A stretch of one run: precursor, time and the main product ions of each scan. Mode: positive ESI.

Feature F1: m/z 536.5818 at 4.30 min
large:
238.1233 237.1227 235.1180 229.1187 225.1000 215.1337 187.1081 183.1473 175.1187 136.0757 129.1019 120.0803 110.0717 104.0518

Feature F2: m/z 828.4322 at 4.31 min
large:
689.4015 688.4000 592.3542 582.2971 495.2980 494.2967 398.2501 397.2418 268.1192 267.1155 195.1139 159.0918 129.1014 110.0691

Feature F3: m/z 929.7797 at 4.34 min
large:
558.2647 429.2054 341.1570 315.1409 244.1112 218.1127 204.0960 201.0868 200.1356 200.1039 173.0901 159.0890 157.0952 155.0832

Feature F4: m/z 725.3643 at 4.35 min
large:
579.6092 579.2787 325.1812 228.1300 211.1396 200.1348 195.1072 183.1459 175.1153 129.0998 126.0520 110.0694 101.0669 98.0570

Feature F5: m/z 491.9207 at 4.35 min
large:
243.1261 238.1170 237.1177 235.1122 225.0936 216.0950 195.0835 175.0909 166.0545 159.0848 136.0720 129.0992 120.0794 110.0690

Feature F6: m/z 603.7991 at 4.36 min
large:
308.1597 243.1285 238.1124 226.1488 214.1517 213.0827 209.0982 201.1291 175.1125 173.1238 131.0783 129.0982 120.0785 110.0690

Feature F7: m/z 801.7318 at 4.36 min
large:
747.3342 400.2126 329.1711 258.1035 228.1289 209.0975 201.1209 199.1043 187.1055 174.1292 173.1253 147.0736 136.0766 129.0990

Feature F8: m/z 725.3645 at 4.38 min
large:
723.3417 579.6124 514.9125 325.1799 228.1264 200.1357 195.1093 183.1444 175.1165 167.1132 136.0722 129.0992 120.0791 110.0701

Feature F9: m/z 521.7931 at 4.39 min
large:
235.1116 231.1172 211.1481 201.1212 187.1031 186.1192 183.1462 175.1159 169.1296 157.0922 136.0722 129.0993 120.0771 110.0695

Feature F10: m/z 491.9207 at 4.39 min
large:
324.1749 269.1544 226.1607 215.1317 203.0620 201.1165 186.1169 183.1126 181.1080 175.1128 136.0741 129.0992 120.0776 110.0704

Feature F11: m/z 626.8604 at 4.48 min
large:
624.0329 335.1918 270.1460 261.1589 234.1667 233.1637 120.0807
small:
448.2732 357.1735 234.1467 187.1074 159.1129 129.1022 121.0837

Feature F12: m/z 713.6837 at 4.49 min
large:
399.1871 316.1458 284.1249 277.1176 249.1217 226.1554 207.1122 201.1242 197.1288 189.0830 136.0750 129.1027 120.0797 110.0703

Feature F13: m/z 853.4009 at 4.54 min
large:
853.4044 648.3171 647.8090 265.1170 238.1245 237.1224 235.1165 229.1168 136.0741 129.1014 120.0804 110.0715
small:
382.1855 246.1428

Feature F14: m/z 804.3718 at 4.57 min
large:
486.2198 458.2187 415.1811 344.1432 302.0961 284.1932 256.1649 250.1201 231.0591 213.0880 201.1200 185.0577 136.0748 129.0994

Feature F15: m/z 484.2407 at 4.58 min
large:
330.1297 283.1415 251.1529 245.1316 238.1163 212.1040 209.1028 201.1188 181.1044 143.1158 131.0846 129.1028 120.0792 110.0708

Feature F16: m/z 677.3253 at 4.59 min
large:
670.2678 669.2650 538.2231 476.2022 440.6790 283.1382 212.1009 209.1024 203.1393 201.1214 159.0766 136.0757 129.1023 110.0723

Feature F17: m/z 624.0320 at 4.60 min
large:
622.0289
small:
624.0331 558.0156 540.0049 477.9876 475.9925 455.9862 413.9738 393.9695

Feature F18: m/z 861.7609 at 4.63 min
large:
461.2259 392.2003 330.1786 316.1471 279.1149 252.1226 251.1206 209.1004 203.0674 173.1310 171.1116 129.1023 120.0797 110.0702

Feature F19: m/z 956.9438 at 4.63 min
large:
956.9438 928.4482 683.2587 657.3130 546.2708 407.1499 364.1508 358.2090 346.1387 277.1159 249.1231 207.1116 129.1012 120.0795

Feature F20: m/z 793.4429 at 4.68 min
large:
595.3330 266.1483 244.1265 227.1769 213.0890 201.1203 187.1070 169.1330 159.0915 141.1011 136.0738 129.1012 120.0832 116.0781

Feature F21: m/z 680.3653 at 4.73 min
large:
230.1127 223.1555 219.1124 215.1389 187.1062 183.1496 169.0970 159.0924 136.0761 129.1027 127.0868 120.0815 110.0710 104.0517

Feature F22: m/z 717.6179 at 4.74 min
large:
348.1925 298.2113 277.1548 250.1644 249.1598 213.0884 211.1377 199.1822 185.1305 159.0899 157.1335 136.0757 129.1024 110.0708

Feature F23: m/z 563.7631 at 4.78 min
large:
400.1600 238.1259 237.1227 235.1189 192.1008 136.0753
small:
497.2128 382.1858 285.1346 265.1171 207.1234 166.0609 120.0811 110.0719

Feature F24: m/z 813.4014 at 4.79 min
large:
605.2802 344.1546 318.1671 293.1351 284.1326 256.1416 240.0959 233.1259 217.1219 216.0973 213.0853 156.0753 110.0712 105.0650

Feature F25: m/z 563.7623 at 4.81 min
large:
400.1609 382.1517 285.1321 265.1164 238.1253 237.1228 235.1193 192.0999 166.0607 159.0895 136.0754 129.1017 120.0804 110.0715

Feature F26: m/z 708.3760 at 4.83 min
large:
270.1378 261.1533 237.1239 234.1614 233.1592 216.1296 129.0994 120.0779
small:
498.2408 332.1899 310.1680 240.1281 166.0571 110.0685

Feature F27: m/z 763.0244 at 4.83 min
large:
642.3729 471.3166 424.1732 320.1166 295.1357 284.1179 268.1454 267.1428 226.1503 213.0820 207.1085 136.0707 129.0995 120.0779

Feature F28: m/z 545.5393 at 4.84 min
large:
451.2541 356.1379 350.2068 244.0996 237.1279 186.1180 166.0564 160.0919 159.0867 155.1129 130.0605 129.0986 120.0767 110.0675

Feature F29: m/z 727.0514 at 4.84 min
large:
702.3818 350.2100 325.1858 237.1271 220.1002 215.0948 186.1236 159.0867 143.1129 136.0718 129.0979 120.0785 110.0694 104.0519

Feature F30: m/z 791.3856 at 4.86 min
large:
660.3195 659.3167 451.2443 416.2425 350.2025 237.1239 220.0979 209.1291 186.1147 166.0530 159.0841 129.0963 110.0660
small:
251.1383

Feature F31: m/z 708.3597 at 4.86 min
large:
350.2004 265.1055 261.1470 237.1139 235.1073 234.1564 233.1542 212.0919 201.0768 166.0525 136.0696 129.0975 120.0753 110.0664

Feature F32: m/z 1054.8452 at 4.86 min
large:
1054.8441 452.2505 451.2450 380.1772 351.2057 350.2027 251.1371 238.1254 237.1232 220.0969 209.1307 166.0529 159.0876 129.0971

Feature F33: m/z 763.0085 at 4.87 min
large:
347.6792 284.1139 267.1380 249.1109 226.1443 217.0704 213.0768 201.1144 183.1409 155.0744 136.0696 129.0960 120.0765 103.0466

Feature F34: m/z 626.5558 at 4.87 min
large:
624.0042 623.0015 540.9824 129.0961 120.0756
small:
625.0062 272.1498 237.1220 226.1453 201.1128 175.1090 166.0524 159.0854 110.0647

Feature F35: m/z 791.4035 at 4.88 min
large:
660.3335 659.3311 602.3123 451.2559 350.2098 251.1435 237.1297 220.1034 209.1354 186.1194 166.0575 159.0878 129.0990 110.0689

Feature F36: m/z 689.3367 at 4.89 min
large:
538.2109 415.2252 414.2248 397.1966 308.1627 283.1315 238.1121 212.0975 209.0985 203.1343 183.1449 132.0981 129.0991 110.0674

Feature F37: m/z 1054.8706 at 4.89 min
large:
1054.8616 605.3338 451.2558 380.1826 351.2080 350.2115 344.1830 240.1243 238.1293 237.1295 199.1029 159.0875 157.0939 129.0992

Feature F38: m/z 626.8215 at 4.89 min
large:
625.0192 624.0200 623.0176 237.1270 229.1100 215.1329 213.0828 209.1330 201.1187 187.1014 183.1085 159.0854 129.0994 120.0765

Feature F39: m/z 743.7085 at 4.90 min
large:
660.3339 659.3315 602.3123 430.2206 416.2507 412.2094 341.1737 258.1392 201.1190 186.1196 183.1085 159.0751 131.0787 129.0993

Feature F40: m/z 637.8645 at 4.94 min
large:
344.1798 326.2420 302.1426 227.1741 221.1284 214.1193 199.1801 199.1407 173.1262 171.1477 159.0896 136.0754 129.1022 120.0817

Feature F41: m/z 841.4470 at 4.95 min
large:
350.2145 237.1323 201.1194 200.1402 197.1282 183.1138 169.1279 166.0611 159.0908 159.0727 155.0802 129.1011 127.0873 110.0711

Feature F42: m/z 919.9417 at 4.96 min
large:
919.9493 415.2363 414.2339 397.2028 371.1920 351.2010 315.1597 283.1368 258.1082 215.1378 212.1037 187.0699 184.1079 136.0736

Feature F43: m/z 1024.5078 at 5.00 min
large:
1024.5011 859.4683 858.4650 843.3452 826.3207 737.2857 657.2892 616.3775 542.2621 446.2731 183.1495 169.0976 141.1027 120.0830

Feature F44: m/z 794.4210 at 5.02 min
large:
413.2209 412.2206 341.1843 258.1445 245.0727 229.1164 227.1009 211.1077 201.1232 173.0922 159.1136 159.0768 136.0750 129.1013

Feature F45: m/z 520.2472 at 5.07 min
large:
285.1329 257.1386 237.1231 235.1181 192.1016 174.0910 166.0614 136.0758 120.0806 110.0712
small:
382.1859 364.1758 238.1257 207.1237

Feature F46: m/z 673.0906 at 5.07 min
large:
287.1354 286.1379 258.1105 237.1215 235.1179 216.0979 187.0716 171.1118 166.0609 143.1187 136.0755 129.1009 120.0803 110.0720

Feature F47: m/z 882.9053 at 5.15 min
large:
811.3184 756.3500 644.2686 643.2650 573.2291 572.2278 502.1933 501.1883 473.1928 388.1041 273.0750 250.1257 231.0639 158.0467

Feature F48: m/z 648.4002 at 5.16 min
large:
229.1559 221.1404 211.1491 201.1257 183.1499 177.1136 159.0842 155.1011 136.0777 133.0880 129.1044 124.0834 120.0831 102.0698

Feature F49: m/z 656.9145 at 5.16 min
large:
228.1368 221.1432 212.1058 201.1248 177.1146 166.0920 144.0798 136.0751 133.0881 129.1037 124.0840 120.0815 110.0731 102.0701

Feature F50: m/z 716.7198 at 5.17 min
large:
542.3060 270.1856 213.1619 209.1056 197.1312 187.1084 185.1668 185.0993 171.1142 159.0949 129.1051 129.0664 120.0835 110.0738

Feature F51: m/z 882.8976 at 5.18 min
large:
756.3455 644.2582 643.2581 573.2267 572.2213 502.1883 501.1853 473.1889 438.1866 388.0999 273.0728 250.1229 231.0615 158.0453

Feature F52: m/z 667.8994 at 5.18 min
large:
622.0312 133.0873 129.1036 110.0732
small:
623.0348 540.0063 217.1423 215.1394 188.1078 177.1127 171.1116 144.0788 136.0774 120.0828

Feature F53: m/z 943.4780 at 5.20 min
large:
943.4780 626.3122 608.3004 495.2137 465.2423 461.2303 392.2073 348.1425 330.1865 319.1744 318.1718 279.1216 251.1259 199.1113

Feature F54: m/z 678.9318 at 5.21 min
large:
227.1133 221.1415 201.1289 185.1667 177.1139 175.1008 159.0949 146.0978 144.0794 136.0794 133.0882 129.1046 120.0825 110.0750

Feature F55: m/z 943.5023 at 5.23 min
large:
943.5012 626.3279 608.3175 495.2278 465.2552 461.2420 392.2178 348.1530 330.1967 319.1832 318.1809 279.1288 251.1326 199.1166

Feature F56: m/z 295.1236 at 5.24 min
large:
295.1241 192.0955 175.0665 159.1096 158.1029 149.0469 146.1026 145.0951 134.1019 107.0897
small:
144.0848 135.1069 131.0777 119.0910

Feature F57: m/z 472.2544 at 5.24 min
large:
330.1933 279.1289 252.1360 251.1322 233.1748 207.1196 206.1093 185.0990 177.1213 171.1196 158.1048 133.0921 120.0861 104.0574

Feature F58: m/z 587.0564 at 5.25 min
large:
343.1796 330.1393 316.1265 231.1379 217.0942 207.1213 201.1310 189.0929 181.1170 173.0969 159.0854 129.1074 120.0865 110.0766

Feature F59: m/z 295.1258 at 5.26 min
large:
192.0943 175.0665 158.1047 149.0504 146.1044 145.0961 134.1030 119.0911 107.0913
small:
295.1250 159.1094 144.0892 130.0726 116.0223

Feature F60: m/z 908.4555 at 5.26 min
large:
884.9156 644.2954 643.2886 573.2510 572.2479 501.2063 473.2118 458.2570 388.1169 343.2259 273.0863 231.0729 158.0520 129.1086

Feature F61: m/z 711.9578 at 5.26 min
large:
373.2080 260.1193 240.1450 215.1489 201.1330 187.1534 149.0815 136.0829 129.1086 120.0868 110.0769
small:
661.4389 261.1713 186.1337

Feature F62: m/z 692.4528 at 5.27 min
large:
630.3171 458.2575 343.2250 327.1431 255.1587 201.1324 186.1304 177.1217 136.0828 133.0916 129.1083 120.0879 110.0763 102.0595

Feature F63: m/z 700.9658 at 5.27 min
large:
604.4163 401.1870 373.2082 260.1196 215.1494 201.1338 187.1538 186.1320 149.0808 136.0824 129.1091 120.0860 110.0782 104.0596

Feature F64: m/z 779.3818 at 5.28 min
large:
725.9677 661.4463 373.2107 300.1365 260.1213 215.1514 201.1351 187.1552 149.0830 136.0840 129.1100 110.0775 104.0591 102.0614

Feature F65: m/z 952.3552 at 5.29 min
large:
661.9480 401.1900 373.2114 300.1362 260.1212 243.1468 243.0934 215.1514 201.1346 187.1549 149.0827 136.0830 129.1103 104.0602

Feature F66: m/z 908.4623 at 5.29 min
large:
643.2931 572.2523 501.2144 388.1195 343.2289 329.1650 273.0862 258.1247 240.1096 231.0736 136.0843 129.1089 120.0879 110.0778

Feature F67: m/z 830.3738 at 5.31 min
large:
358.1674 240.1073 159.0990 136.0808 129.1079 120.0856
small:
329.1583 258.1212 257.2072 233.1744 186.1315 173.1351 155.0881 110.0768

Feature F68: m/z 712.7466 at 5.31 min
large:
260.1144 258.1189 240.1075 159.0976 136.0813 129.1077 120.0862 110.0760
small:
358.1672 357.1922 240.1439 233.1736 186.1315 183.0830

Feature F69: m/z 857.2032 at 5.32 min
large:
401.1849 373.2037 300.1321 261.1187 260.1168 215.1486 201.1317 187.1502 186.1305 149.0801 136.0822 129.1073 110.0754 104.0574

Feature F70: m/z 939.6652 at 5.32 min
large:
732.9821 383.1721 373.2078 344.1950 260.1158 243.1420 215.1487 201.1288 187.1527 183.1191 149.0802 129.1076 120.0861 104.0559

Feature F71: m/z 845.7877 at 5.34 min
large:
669.4234 668.9276 373.2015 300.1286 260.1129 243.1395 215.1447 201.1295 187.1479 149.0784 136.0796 129.1064 104.0561 101.0734

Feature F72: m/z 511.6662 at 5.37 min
large:
287.1559 221.1458 177.1186 168.1168 166.0951 155.1024 146.0985 144.0816 133.0904 124.0850 120.0838 102.0712
small:
391.2121 159.1012

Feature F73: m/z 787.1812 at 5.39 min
large:
285.1583 215.1411 213.0891 201.1278 187.1462 186.1277 183.1159 159.0940 155.0823 136.0775 129.1049 120.0823 110.0737 101.0729

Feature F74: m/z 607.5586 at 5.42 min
large:
466.2110 446.2656 280.1446 248.1635 209.1048 201.0889 192.0787 181.1073 173.0938 147.1141 136.0777 129.1051 120.0827 110.0725

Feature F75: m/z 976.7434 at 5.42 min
large:
761.9697 643.2640 622.0339 573.2270 572.2252 501.1884 388.1033 273.0739 256.1740 231.0644 201.1287 159.0934 136.0757 129.1036

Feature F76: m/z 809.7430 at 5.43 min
large:
312.1595 209.1058 197.1301 169.1353 159.0941 136.0777 130.0673 129.1038 110.0728
small:
809.7435 446.2657 226.1572 201.1253 186.1262

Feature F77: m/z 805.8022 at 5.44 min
large:
312.1596 251.1052 235.1468 197.1311 169.1354 159.0929 136.0776 130.0669 129.1042 110.0727
small:
226.1582 201.1255 186.1252 173.1309

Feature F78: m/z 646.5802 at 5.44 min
large:
622.2986 493.2547 446.2642 436.2333 365.1953 349.2092 337.2001 266.1263 248.1623 209.1045 147.1138 136.0771 120.0820 110.0725

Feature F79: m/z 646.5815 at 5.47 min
large:
622.2980 446.2636 436.2328 365.1951 349.2089 337.2001 266.1261 248.1624 209.1047 147.1141 136.0770 129.1033 120.0822 110.0725

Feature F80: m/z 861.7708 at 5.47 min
large:
861.7696 446.2631 436.2326 408.2382 365.1953 337.2000 248.1620 209.1042 181.1064 147.1141 120.0818 110.0722
small:
349.2106 129.1028

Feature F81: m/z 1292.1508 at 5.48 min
large:
1292.1573 622.3030 446.2654 436.2334 365.1950 337.1990 110.0712
small:
861.7564 680.3592 447.2633 408.2416 337.1653 248.1606 244.1261

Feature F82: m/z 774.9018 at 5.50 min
large:
226.1574 186.1263 159.0933 136.0776 130.0670 129.1041 110.0730
small:
217.0836 201.1249 197.1301 185.1663 169.1354 157.0624 132.0829

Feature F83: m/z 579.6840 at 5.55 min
large:
177.1116 155.1175 155.0979 146.0941 144.0744 133.0859 129.1005 124.0814 120.0787 102.0677
small:
221.1396 175.0964 168.1090 132.0768

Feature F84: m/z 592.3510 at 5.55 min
large:
397.1969 385.1789 221.1380 219.0846 177.1126 174.0722 166.0919 156.0763 146.0941 144.0742 133.0862 129.1033 120.0791 102.0695

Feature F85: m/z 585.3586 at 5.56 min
large:
393.2111 226.1544 221.1382 215.1366 177.1100 155.0880 146.0941 144.0748 133.0861 129.1038 124.0830 120.0789 117.0888 102.0668

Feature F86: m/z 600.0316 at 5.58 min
large:
525.2821 254.1433 209.1037 197.1272 177.1117 169.1336 166.0886 144.0764 133.0858 129.1017 120.0802 110.0731 102.0668
small:
203.1303

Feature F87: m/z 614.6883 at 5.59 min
large:
603.3292 235.1096 221.1378 177.1114 166.0863 159.0916 146.0944 144.0759 139.0863 133.0843 124.0809 120.0819 110.0699 102.0685

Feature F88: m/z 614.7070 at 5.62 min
large:
245.0747 177.1120 171.1113 159.0905 155.0973 144.0741 143.1160 136.0770 135.0926 133.0852 129.0988 120.0807 110.0700 102.0680

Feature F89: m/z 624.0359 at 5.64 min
large:
622.0295
small:
624.0337 558.0164 541.0094 540.0052 477.9883 475.9926 455.9868 415.9705 393.9688 331.9538

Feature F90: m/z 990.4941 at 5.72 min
large:
614.2583 430.1448 358.1749 357.1730 318.1641 259.0911 258.1057 221.1097 199.1060 172.0617 171.1141 159.0937 136.0746 129.1014

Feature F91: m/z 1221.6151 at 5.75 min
large:
245.1126
small:
414.2308 356.1497 347.1624 343.1936 340.1575 284.1513 272.1620 246.1169 173.1282 148.0586 136.0757 130.0514 129.1061

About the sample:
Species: Homo sapiens
MS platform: maXis
Method: aqueous extract, maXis
Material: gastrointestinal mucosal biopsy or stool
Study: Human dataset
Accession: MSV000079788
